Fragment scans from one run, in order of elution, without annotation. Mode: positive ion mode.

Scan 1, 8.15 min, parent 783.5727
- FAINT (<10%): 189.016, 281.168, 301.139, 302.144, 391.315, 395.298, 415.268
- MODERATE (10-50%): 184.073, 394.298, 414.267
- INTENSE (>50%): 393.294, 413.263

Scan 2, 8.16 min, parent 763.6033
- FAINT (<10%): 185.074, 186.072, 301.142, 302.146, 373.310, 376.325, 377.222, 378.289, 389.328, 391.324, 395.293, 414.270, 434.332, 760.573
- MODERATE (10-50%): 375.321, 377.300, 394.299, 413.265
- INTENSE (>50%): 184.073, 393.294

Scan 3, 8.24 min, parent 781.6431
- FAINT (<10%): 146.983, 171.008, 189.009, 287.128, 301.141, 302.141, 369.345, 369.380, 370.388, 375.320, 389.336, 390.339, 391.310, 392.306, 392.365, 393.226, 394.304, 411.288, 412.292, 415.270, 415.329, 417.331, 431.338, 445.354, 447.358, 454.301, 778.514, 778.570
- MODERATE (10-50%): 184.073, 391.356, 393.297, 414.270
- INTENSE (>50%): 413.263

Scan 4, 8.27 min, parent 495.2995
- FAINT (<10%): 104.117, 110.113, 115.057, 121.104, 123.047, 127.077, 137.099, 144.099, 147.109, 156.049, 158.964, 184.068, 188.081, 209.057, 214.165, 225.163, 226.160, 257.181, 271.331, 275.274, 296.264, 351.334, 359.326, 373.298, 411.169, 427.252, 459.408, 492.380, 493.450
- MODERATE (10-50%): 109.103, 270.316, 492.450, 493.376, 493.568
- INTENSE (>50%): 495.296

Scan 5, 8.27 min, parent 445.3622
- FAINT (<10%): 107.093, 128.063, 167.998, 221.082, 335.240, 360.028
- MODERATE (10-50%): 443.350
- INTENSE (>50%): 445.357

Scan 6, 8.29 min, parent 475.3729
- FAINT (<10%): 95.092, 120.084, 121.105, 128.075, 135.122, 137.006, 139.032, 151.149, 225.047, 249.071, 265.163, 389.329, 415.333, 444.385, 457.369, 472.397, 472.431, 473.321
- MODERATE (10-50%): 472.482, 473.381, 473.488
- INTENSE (>50%): 475.370

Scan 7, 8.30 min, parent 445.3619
- FAINT (<10%): 109.107, 121.035, 135.113, 137.135, 163.152, 165.128, 233.230, 263.200, 305.208, 347.302
- MODERATE (10-50%): 443.330
- INTENSE (>50%): 445.360

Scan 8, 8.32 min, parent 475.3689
- FAINT (<10%): 110.076, 111.086, 112.049, 121.082, 134.995, 149.056, 166.163, 184.894, 191.100, 195.142, 217.190, 235.201, 249.187, 291.187, 305.130, 361.209, 377.256, 389.308, 390.366, 403.360, 415.307, 444.395, 456.427, 457.399, 459.342, 472.419
- MODERATE (10-50%): 136.067, 415.358, 472.473, 473.484
- INTENSE (>50%): 473.386, 475.375

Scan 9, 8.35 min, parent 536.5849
- FAINT (<10%): 109.106, 123.120, 130.159, 135.119, 155.143, 177.053, 195.068, 195.119, 207.154, 211.202, 239.053, 239.242, 240.246, 250.166, 253.254, 269.146, 282.281, 299.133, 310.149, 349.352, 351.369, 363.266, 365.270, 376.332, 407.397, 460.404, 469.344, 490.447, 495.309, 506.356, 533.400, 534.378, 534.409, 534.435, 534.512
- INTENSE (>50%): 536.585

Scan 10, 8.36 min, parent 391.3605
- FAINT (<10%): 105.038, 113.073, 119.082, 120.088, 150.029, 184.892, 185.884, 224.057, 277.219, 349.064, 373.307, 389.250, 389.287
- MODERATE (10-50%): 389.337, 391.363
- INTENSE (>50%): 149.024

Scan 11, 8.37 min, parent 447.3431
- FAINT (<10%): 135.118, 139.037, 161.130, 166.088, 179.104, 220.832, 223.088, 235.173, 240.955, 243.160, 278.190, 305.200, 335.201, 347.268, 359.259, 376.291, 427.362, 429.372, 444.417
- MODERATE (10-50%): 445.298, 445.467
- INTENSE (>50%): 445.363, 447.344

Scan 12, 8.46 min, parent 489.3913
- FAINT (<10%): 123.050, 136.119, 149.027, 158.969, 175.117, 179.180, 245.137, 265.138, 265.195, 277.147, 282.128, 362.197, 376.333, 403.349, 415.462, 416.371, 429.349, 431.331, 431.377, 443.392, 447.196, 472.451, 473.410, 486.374, 487.257, 487.316
- MODERATE (10-50%): 486.473, 487.403, 487.480
- INTENSE (>50%): 489.388

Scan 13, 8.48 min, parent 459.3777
- FAINT (<10%): 107.049, 135.121, 165.036, 184.882, 235.129, 333.297, 347.255, 347.300, 389.211, 389.333, 397.769, 456.387, 456.446, 457.221, 457.313, 457.413, 457.474
- MODERATE (10-50%): 457.367
- INTENSE (>50%): 459.379

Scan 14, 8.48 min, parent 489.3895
- FAINT (<10%): 138.024, 148.060, 149.133, 162.063, 184.884, 197.084, 202.110, 216.917, 224.058, 251.026, 251.067, 265.090, 274.201, 301.107, 305.207, 307.209, 352.795, 375.319, 386.200, 387.334, 389.335, 404.349, 429.317, 429.368, 431.354, 445.382, 458.438, 474.397, 485.468, 486.335, 486.372, 486.481, 487.498
- MODERATE (10-50%): 487.377, 487.415
- INTENSE (>50%): 489.389

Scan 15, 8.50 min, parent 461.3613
- FAINT (<10%): 107.089, 109.078, 124.118, 134.100, 153.068, 192.186, 196.115, 207.139, 223.127, 225.054, 251.129, 285.272, 305.257, 375.289, 376.332, 382.338, 389.303, 391.292, 401.294, 405.198, 405.290, 428.397, 458.387, 458.428
- MODERATE (10-50%): 458.473, 459.470
- INTENSE (>50%): 459.375, 461.363

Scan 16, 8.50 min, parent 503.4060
- FAINT (<10%): 97.106, 137.056, 147.125, 151.078, 155.138, 181.087, 195.103, 197.066, 221.189, 223.112, 237.139, 240.055, 252.869, 264.162, 387.312, 417.343, 427.273, 431.346, 433.009, 443.386, 445.361, 460.457, 470.415, 500.466, 500.509, 501.310, 501.519
- MODERATE (10-50%): 184.889, 501.484
- INTENSE (>50%): 501.401, 501.424, 503.402

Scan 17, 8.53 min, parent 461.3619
- FAINT (<10%): 107.085, 121.107, 150.105, 161.122, 169.085, 180.179, 207.103, 211.138, 225.048, 235.127, 251.051, 253.092, 283.037, 288.179, 299.064, 300.047, 361.272, 363.299, 389.292, 389.341, 390.342, 405.316, 445.333, 459.478
- MODERATE (10-50%): 458.458
- INTENSE (>50%): 459.379, 461.360

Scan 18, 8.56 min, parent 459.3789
- FAINT (<10%): 95.088, 106.065, 111.077, 153.059, 159.110, 175.145, 221.099, 231.191, 269.158, 389.331, 390.348, 399.342, 421.812, 456.312, 456.460, 457.287, 457.371, 457.410, 457.455
- INTENSE (>50%): 459.378

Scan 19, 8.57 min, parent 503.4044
- FAINT (<10%): 95.050, 109.104, 135.114, 163.069, 200.233, 207.124, 217.069, 243.017, 252.854, 253.877, 275.177, 285.994, 319.227, 347.266, 391.328, 414.401, 417.368, 429.332, 435.355, 442.303, 443.310, 443.379, 444.409, 469.363, 471.360, 472.456, 474.390, 500.336, 500.380, 500.409
- MODERATE (10-50%): 184.892, 445.370, 500.503, 501.537
- INTENSE (>50%): 501.423, 503.411

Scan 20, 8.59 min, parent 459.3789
- FAINT (<10%): 97.108, 111.112, 117.075, 121.102, 177.156, 201.166, 207.097, 251.041, 442.343, 443.340, 456.302, 456.462, 457.295, 457.331, 457.451
- MODERATE (10-50%): 457.359
- INTENSE (>50%): 459.379

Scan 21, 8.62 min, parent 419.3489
- FAINT (<10%): 95.088, 110.852, 121.026, 135.116, 143.094, 174.130, 184.890, 192.203, 220.996, 221.054, 253.978, 321.134, 377.325, 403.381, 416.351
- MODERATE (10-50%): 150.029, 417.363
- INTENSE (>50%): 149.024

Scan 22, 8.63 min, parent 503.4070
- MODERATE (10-50%): 142.086, 175.064, 184.851, 184.893, 222.137, 237.147, 237.183, 283.213, 290.216, 319.221, 347.262, 388.245, 389.341, 397.420, 443.401, 445.369, 447.338, 457.300, 459.377, 469.302, 500.427, 500.472, 500.521, 501.254, 501.515
- INTENSE (>50%): 501.412

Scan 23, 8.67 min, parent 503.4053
- FAINT (<10%): 95.088, 137.065, 162.039, 179.176, 184.893, 252.193, 275.181, 282.177, 291.170, 305.249, 335.251, 343.283, 361.305, 421.282, 429.376, 431.324, 443.372, 445.369, 459.409, 460.339, 464.310, 472.411, 472.446, 484.486, 485.419, 485.472, 500.397, 500.480, 501.530
- MODERATE (10-50%): 500.507, 501.409
- INTENSE (>50%): 503.405

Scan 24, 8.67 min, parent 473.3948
- FAINT (<10%): 121.102, 165.094, 178.133, 200.955, 239.225, 263.171, 290.234, 328.237, 361.299, 362.292, 375.330, 403.353, 417.366, 426.438, 431.307, 453.289, 456.395, 470.359, 471.343, 471.382, 471.470
- MODERATE (10-50%): 470.475
- INTENSE (>50%): 473.395

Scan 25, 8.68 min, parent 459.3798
- FAINT (<10%): 120.966, 124.118, 132.988, 158.967, 167.058, 184.884, 207.217, 233.100, 291.187, 389.249, 397.405, 398.423, 416.333, 417.061, 421.405, 442.335, 456.448, 457.290, 457.457
- MODERATE (10-50%): 420.396, 457.341
- INTENSE (>50%): 419.398, 459.382

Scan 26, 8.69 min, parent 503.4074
- FAINT (<10%): 127.033, 137.127, 146.098, 146.156, 149.116, 150.055, 160.120, 167.049, 184.894, 191.118, 249.193, 297.236, 320.145, 403.346, 407.298, 431.323, 433.358, 434.357, 443.362, 461.358, 470.384, 471.422, 484.490, 485.512, 487.398, 500.418, 500.466, 500.503, 501.264
- MODERATE (10-50%): 501.515
- INTENSE (>50%): 501.423, 503.406

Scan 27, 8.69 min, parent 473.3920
- FAINT (<10%): 96.087, 121.097, 135.001, 193.160, 205.203, 250.921, 275.196, 417.364, 440.211, 470.397, 470.435, 470.475, 471.326
- MODERATE (10-50%): 403.359, 471.367
- INTENSE (>50%): 473.394

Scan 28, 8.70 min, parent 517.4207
- FAINT (<10%): 121.106, 132.093, 167.063, 184.097, 184.885, 185.097, 203.116, 235.088, 237.081, 277.259, 281.226, 314.241, 344.291, 347.254, 347.279, 351.287, 389.356, 444.323, 445.397, 456.348, 458.342, 459.334, 483.355, 496.396, 499.422, 500.347, 501.420, 514.298, 514.390, 514.432, 515.510
- MODERATE (10-50%): 202.108, 514.472, 514.535, 515.444
- INTENSE (>50%): 517.422

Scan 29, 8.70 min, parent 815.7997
- FAINT (<10%): 146.981, 186.220, 195.065, 207.996, 212.105, 226.945, 303.167, 398.380, 398.423, 415.337, 416.355, 419.225, 419.259, 421.233, 421.318, 421.393, 431.374, 433.354, 433.411, 435.340, 461.397, 485.396, 487.402, 488.412, 489.406, 490.419, 752.542, 813.534, 813.620
- MODERATE (10-50%): 185.079, 397.406, 417.366, 418.369, 420.392
- INTENSE (>50%): 184.074, 419.394

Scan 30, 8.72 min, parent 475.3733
- FAINT (<10%): 123.120, 133.098, 134.041, 135.001, 184.894, 207.106, 222.116, 245.183, 262.248, 306.213, 333.236, 333.304, 336.290, 375.325, 403.320, 403.360, 404.366, 444.421, 456.421, 456.459, 472.292, 472.358, 472.411, 472.473, 473.233
- MODERATE (10-50%): 473.491
- INTENSE (>50%): 473.393, 475.379

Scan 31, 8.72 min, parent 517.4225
- FAINT (<10%): 108.041, 120.074, 128.960, 138.103, 151.073, 184.885, 203.115, 211.085, 223.166, 235.181, 252.959, 261.144, 314.229, 315.243, 334.261, 352.279, 361.280, 415.373, 417.347, 432.383, 457.338, 458.344, 458.388, 459.388, 475.357, 475.436, 497.381, 514.432, 514.476, 514.535, 515.311, 515.353, 515.521
- MODERATE (10-50%): 202.113
- INTENSE (>50%): 515.430, 517.415

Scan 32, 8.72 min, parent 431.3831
- FAINT (<10%): 149.007, 149.025, 158.957, 177.102, 178.091, 184.889, 217.194, 232.146, 389.333
- MODERATE (10-50%): 429.334, 429.365
- INTENSE (>50%): 431.384

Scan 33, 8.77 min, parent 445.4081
- FAINT (<10%): 121.105, 129.067, 135.123, 151.159, 167.033, 186.223, 401.342, 430.410, 443.285, 443.375, 443.415
- MODERATE (10-50%): 149.024, 182.122
- INTENSE (>50%): 445.411

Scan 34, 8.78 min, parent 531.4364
- FAINT (<10%): 131.085, 153.042, 158.965, 193.119, 205.122, 209.065, 274.144, 333.233, 347.186, 363.291, 417.365, 419.350, 443.371, 445.374, 459.348, 460.356, 471.384, 472.343, 489.353, 513.478, 515.432, 528.384, 528.433, 528.517, 528.562, 529.303
- MODERATE (10-50%): 471.411, 529.456, 529.549
- INTENSE (>50%): 529.421, 531.432

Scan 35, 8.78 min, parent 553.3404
- FAINT (<10%): 95.073, 109.104, 143.070, 158.967, 165.029, 167.976, 172.033, 177.166, 242.840, 287.187, 310.223, 322.248, 441.106, 442.096, 443.359, 471.379, 478.293, 484.327, 484.376, 485.397, 496.339, 497.467, 499.285, 550.452, 550.586, 551.530, 551.636
- MODERATE (10-50%): 419.405, 441.211, 483.381, 485.361, 498.281, 551.416, 551.464
- INTENSE (>50%): 497.277

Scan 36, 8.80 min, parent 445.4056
- FAINT (<10%): 107.073, 150.024, 161.105, 195.103, 391.228, 404.295, 407.360, 428.370, 442.443
- MODERATE (10-50%): 149.021, 443.369
- INTENSE (>50%): 445.403

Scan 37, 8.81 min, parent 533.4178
- FAINT (<10%): 102.132, 105.006, 105.074, 119.085, 127.022, 157.098, 158.969, 168.042, 169.109, 183.052, 197.085, 200.934, 207.101, 221.123, 224.213, 249.110, 291.199, 319.216, 322.209, 335.769, 347.288, 378.309, 417.170, 417.346, 418.312, 447.341, 447.382, 457.405, 459.355, 487.402, 493.362, 513.423, 530.421, 530.460, 531.289
- INTENSE (>50%): 531.432

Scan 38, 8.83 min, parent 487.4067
- FAINT (<10%): 149.096, 160.034, 174.056, 184.887, 189.018, 221.118, 293.218, 319.192, 319.261, 376.312, 415.358, 417.358, 429.341, 445.366, 447.336, 455.348, 471.397, 484.378, 484.448, 484.487, 485.327, 485.377, 485.495, 485.800
- INTENSE (>50%): 487.407

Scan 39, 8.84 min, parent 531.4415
- FAINT (<10%): 95.086, 97.106, 137.131, 158.968, 164.926, 165.166, 200.956, 231.216, 251.095, 251.164, 305.197, 389.298, 389.339, 403.281, 417.349, 432.368, 433.327, 457.331, 471.419, 472.330, 473.320, 474.420, 486.422, 487.423, 513.436, 514.420, 528.452, 528.505, 528.558, 529.289, 529.351
- MODERATE (10-50%): 471.335, 529.538
- INTENSE (>50%): 529.446, 531.437

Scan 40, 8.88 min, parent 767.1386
- FAINT (<10%): 102.133, 132.989, 184.881, 196.041, 207.854, 216.925, 226.937, 255.170, 301.138, 330.281, 341.301, 358.077, 359.030, 385.294, 398.416, 413.228, 445.407, 467.289, 487.411, 488.410, 489.416, 491.405, 499.376, 559.443, 624.456, 629.525, 631.321, 632.476, 729.139, 764.557, 765.150, 765.577
- MODERATE (10-50%): 184.070, 397.421, 765.185
- INTENSE (>50%): 767.138

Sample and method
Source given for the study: animalia
Mass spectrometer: maXis
Preparation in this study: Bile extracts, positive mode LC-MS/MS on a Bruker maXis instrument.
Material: bile
Method: positive mode LC-MS/MS, maXis
Project: Bile Extracts from over 1600 animals Positive mode
Repository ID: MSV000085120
